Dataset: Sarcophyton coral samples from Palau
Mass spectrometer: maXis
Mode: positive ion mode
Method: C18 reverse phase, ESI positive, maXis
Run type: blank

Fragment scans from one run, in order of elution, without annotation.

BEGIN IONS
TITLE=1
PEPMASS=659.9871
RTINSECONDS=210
341.200 999
355.215 792
342.204 273
356.221 253
343.216 252
339.182 181
355.178 160
357.194 140
325.202 103
359.211 88
358.192 76
343.178 74
345.231 64
344.214 58
454.848 44
END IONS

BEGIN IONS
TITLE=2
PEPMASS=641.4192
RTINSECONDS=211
325.206 999
341.199 853
327.219 821
339.185 438
326.208 240
323.189 220
342.204 142
340.188 130
502.491 106
328.228 106
357.195 99
355.218 98
520.503 83
343.216 81
337.173 65
280.250 64
602.026 52
339.144 51
281.161 48
329.239 44
264.258 44
328.061 44
500.489 41
END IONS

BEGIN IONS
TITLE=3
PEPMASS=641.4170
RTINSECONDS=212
325.205 999
341.201 947
327.220 922
339.183 484
323.189 194
326.202 189
342.200 175
264.251 94
343.212 92
520.507 83
355.218 83
328.219 80
502.490 69
357.195 63
324.194 54
340.196 47
329.229 45
500.484 43
END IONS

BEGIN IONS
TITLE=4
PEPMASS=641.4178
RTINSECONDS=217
325.205 999
327.221 856
341.200 767
339.180 481
326.208 256
343.214 208
323.185 157
340.190 127
520.509 113
502.493 104
323.138 94
342.212 92
264.257 80
328.222 79
280.256 64
324.194 63
357.193 61
518.497 59
329.222 57
602.021 55
359.188 50
355.215 49
310.903 46
341.082 46
END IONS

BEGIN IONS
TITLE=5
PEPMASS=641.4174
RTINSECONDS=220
325.205 999
327.219 752
341.198 719
339.182 327
323.190 230
326.206 184
343.213 151
502.497 126
328.221 112
340.189 68
280.253 66
500.487 66
264.253 56
342.205 52
520.512 47
337.170 43
END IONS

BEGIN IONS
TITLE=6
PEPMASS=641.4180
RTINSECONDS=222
325.203 999
341.198 839
327.220 795
339.183 445
326.206 299
323.188 209
343.212 192
340.190 172
342.200 161
520.504 137
500.479 93
324.193 81
518.494 79
280.254 79
262.238 62
502.496 60
220.916 55
355.216 49
357.198 43
END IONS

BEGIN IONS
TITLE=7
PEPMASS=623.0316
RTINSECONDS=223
623.032 999
540.004 901
477.985 332
558.016 303
475.989 191
393.963 175
413.971 153
455.984 138
415.966 106
331.944 99
541.007 97
351.951 81
457.976 66
289.934 64
353.947 42
395.961 41
478.986 40
END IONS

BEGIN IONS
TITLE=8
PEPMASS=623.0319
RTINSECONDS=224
623.032 999
540.004 774
477.986 284
558.014 219
475.990 157
393.963 140
455.981 101
415.968 96
541.005 90
413.969 83
331.945 78
351.950 53
289.932 50
353.949 46
457.978 43
269.923 40
END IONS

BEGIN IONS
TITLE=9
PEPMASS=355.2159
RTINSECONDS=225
355.216 999
133.076 28
119.057 27
173.111 24
294.890 19
174.082 18
105.046 17
200.922 17
353.168 16
276.878 16
END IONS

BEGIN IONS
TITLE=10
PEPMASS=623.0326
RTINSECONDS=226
623.032 999
540.004 876
477.985 304
558.014 238
393.964 192
475.989 183
455.982 137
415.966 117
413.969 110
541.008 101
331.945 87
351.951 73
457.981 58
289.931 47
373.955 44
290.916 41
287.938 38
353.948 38
559.020 37
395.960 36
END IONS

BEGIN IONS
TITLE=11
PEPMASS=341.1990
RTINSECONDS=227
341.200 999
339.182 337
147.096 116
119.061 115
95.059 113
121.075 92
240.217 80
173.116 68
145.026 60
135.093 59
157.082 57
163.093 56
169.076 54
175.124 48
275.863 48
149.073 47
285.210 46
215.127 46
267.197 46
END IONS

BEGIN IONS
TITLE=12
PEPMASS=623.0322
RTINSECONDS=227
623.032 999
540.003 887
477.986 357
558.015 296
455.982 199
475.989 197
393.964 189
415.967 126
413.971 125
331.944 102
541.005 88
351.951 68
289.931 63
290.914 59
353.946 56
457.977 54
333.940 47
559.017 39
395.959 39
269.926 38
END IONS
